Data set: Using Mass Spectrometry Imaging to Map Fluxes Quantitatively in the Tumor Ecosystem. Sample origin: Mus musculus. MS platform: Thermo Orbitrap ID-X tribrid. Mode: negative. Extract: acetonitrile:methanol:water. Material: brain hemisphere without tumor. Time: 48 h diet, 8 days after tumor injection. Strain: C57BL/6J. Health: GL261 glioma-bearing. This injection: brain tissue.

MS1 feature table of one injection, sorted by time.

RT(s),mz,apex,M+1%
308,146.046,1.8e3,-
310,112.052,1.9e4,-
310,131.046,5.9e3,-
310,273.121,4.7e3,-
310,121.041,3.2e3,-
310,245.114,2.4e3,-
312,78.958,1.8e4,-
312,282.080,1.7e4,17
312,166.975,1.2e4,-
312,157.123,7.0e3,-
312,282.077,4.8e3,-
312,364.985,4.1e3,-
312,75.962,3.3e3,-
312,87.008,2.6e3,-
312,565.176,2.5e3,-
312,482.094,2.3e3,-
312,203.056,2.0e3,-
312,97.041,1.8e3,-
312,450.945,1.7e3,-
314,96.977,2.1e4,-
314,96.970,1.5e4,-
314,99.009,1.2e4,-
314,117.019,7.9e3,-
314,174.956,7.4e3,-
314,304.066,6.4e3,-
314,276.979,6.2e3,-
314,168.078,5.9e3,-
314,313.931,3.8e3,-
314,354.955,3.5e3,-
314,87.003,2.9e3,-
314,101.061,2.7e3,-
314,73.029,2.7e3,-
314,76.972,2.5e3,-
314,80.975,2.5e3,-
314,111.020,2.0e3,-
314,143.108,2.0e3,-
314,160.949,1.6e3,-
315,180.066,1.1e4,-
315,77.970,1.0e4,-
315,83.025,9.9e3,-
